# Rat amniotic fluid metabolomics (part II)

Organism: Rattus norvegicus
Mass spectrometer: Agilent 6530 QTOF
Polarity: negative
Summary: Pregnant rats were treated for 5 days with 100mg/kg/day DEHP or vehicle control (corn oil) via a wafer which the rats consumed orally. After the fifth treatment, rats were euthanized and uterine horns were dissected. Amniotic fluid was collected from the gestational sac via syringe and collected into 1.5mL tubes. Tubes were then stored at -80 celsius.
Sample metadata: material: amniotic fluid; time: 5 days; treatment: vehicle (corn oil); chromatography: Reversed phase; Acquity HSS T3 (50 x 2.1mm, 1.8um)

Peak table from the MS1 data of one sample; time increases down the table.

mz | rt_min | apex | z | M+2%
174.876 | 26.73 | 9.5e2 | - | -
232.913 | 26.74 | 1.5e3 | - | -
298.862 | 26.74 | 9.5e2 | - | -
102.937 | 26.74 | 4.7e3 | - | -
260.901 | 26.74 | 1.7e3 | - | -
271.836 | 26.75 | 1.2e3 | - | -
207.922 | 26.76 | 1.0e3 | - | -
293.783 | 26.76 | 9.8e2 | - | -
219.836 | 26.77 | 1.1e3 | - | -
201.883 | 26.78 | 2.8e3 | - | -
287.836 | 26.78 | 1.6e3 | - | -
197.808 | 26.78 | 1.4e3 | - | -
248.962 | 26.79 | 1.5e3 | - | -
189.914 | 26.79 | 1.0e3 | - | -
293.780 | 26.81 | 9.2e2 | - | -
199.850 | 26.82 | 2.3e3 | - | -
300.898 | 26.82 | 9.5e2 | - | -
298.859 | 26.82 | 9.3e2 | - | -
285.877 | 26.83 | 1.4e3 | - | -
189.917 | 26.83 | 1.3e3 | - | -
225.798 | 26.83 | 1.1e3 | - | -
246.891 | 26.83 | 9.8e2 | - | -
372.902 | 26.84 | 1.2e3 | - | -
138.895 | 26.86 | 1.2e3 | - | -
222.840 | 26.86 | 1.1e3 | - | -
655.507 | 26.86 | 9.3e2 | 1 | -
195.812 | 26.87 | 9.3e2 | - | -
833.680 | 26.89 | 1.2e3 | 1 | -
190.903 | 26.89 | 1.1e3 | - | -
159.946 | 26.89 | 1.0e3 | - | -
166.924 | 26.89 | 1.6e3 | - | -
184.907 | 26.89 | 1.0e3 | - | -
271.840 | 26.89 | 9.9e2 | - | -
270.849 | 26.89 | 9.6e2 | - | -
679.507 | 26.90 | 1.3e3 | 1 | 50
246.887 | 26.91 | 1.0e3 | - | -
465.304 | 26.92 | 1.0e3 | - | -
833.674 | 26.92 | 9.8e2 | 1 | -
201.881 | 26.93 | 2.4e3 | - | -
192.927 | 26.95 | 1.2e3 | - | -
289.831 | 26.97 | 1.2e3 | - | -
271.836 | 26.99 | 9.4e2 | - | -
269.840 | 26.99 | 1.2e3 | - | -
115.952 | 26.99 | 1.0e3 | - | -
174.878 | 26.99 | 9.5e2 | - | -
845.674 | 27.00 | 2.8e3 | - | -
339.200 | 27.00 | 2.4e3 | - | -
508.873 | 27.00 | 9.6e2 | - | -
138.893 | 27.02 | 1.3e3 | - | -
172.870 | 27.02 | 1.0e3 | - | -
184.910 | 27.02 | 1.0e3 | - | -
846.680 | 27.03 | 1.8e3 | - | -
195.812 | 27.03 | 1.2e3 | - | -
859.689 | 27.04 | 2.1e3 | 1 | 22
190.904 | 27.05 | 1.1e3 | - | -
207.925 | 27.05 | 1.0e3 | - | -
246.888 | 27.06 | 1.3e3 | - | -
233.860 | 27.06 | 9.7e2 | - | -
249.844 | 27.07 | 2.1e3 | - | -
251.842 | 27.09 | 1.0e3 | - | -
291.790 | 27.09 | 1.2e3 | - | -
189.919 | 27.09 | 1.0e3 | - | -
269.840 | 27.09 | 9.6e2 | - | -
195.850 | 27.10 | 9.2e2 | - | -
293.782 | 27.11 | 9.8e2 | - | -
465.304 | 27.14 | 1.0e3 | - | -
259.872 | 27.15 | 1.8e3 | - | -
158.893 | 27.15 | 1.2e3 | - | -
246.890 | 27.16 | 1.2e3 | - | -
138.896 | 27.16 | 1.2e3 | - | -
268.855 | 27.16 | 1.0e3 | - | -
115.954 | 27.16 | 9.8e2 | - | -
248.962 | 27.17 | 1.3e3 | - | -
857.687 | 27.18 | 1.5e3 | - | -
372.902 | 27.18 | 1.2e3 | - | -
300.900 | 27.18 | 1.0e3 | - | -
219.836 | 27.19 | 1.1e3 | - | -
225.800 | 27.19 | 9.1e2 | - | -
846.664 | 27.19 | 2.6e3 | 1 | 58
414.887 | 27.19 | 1.2e3 | - | -
173.957 | 27.19 | 1.1e3 | - | -
189.914 | 27.19 | 1.1e3 | - | -
942.634 | 27.20 | 3.2e3 | 1 | -
856.689 | 27.20 | 2.3e3 | - | -
184.906 | 27.20 | 1.2e3 | - | -
270.850 | 27.20 | 9.8e2 | - | -
197.808 | 27.21 | 9.8e2 | - | -
260.898 | 27.23 | 1.3e3 | - | -
278.899 | 27.23 | 9.3e2 | - | -
268.858 | 27.26 | 1.0e3 | - | -
198.864 | 27.26 | 9.1e2 | - | -
166.924 | 27.27 | 1.6e3 | - | -
164.838 | 27.27 | 1.0e3 | - | -
137.894 | 27.27 | 9.2e2 | - | -
222.842 | 27.28 | 1.3e3 | - | -
284.878 | 27.30 | 5.0e3 | - | -
189.917 | 27.30 | 1.2e3 | - | -
752.551 | 27.34 | 3.1e3 | 1 | 25
666.604 | 27.34 | 1.4e3 | 1 | -
248.965 | 27.34 | 1.2e3 | - | -
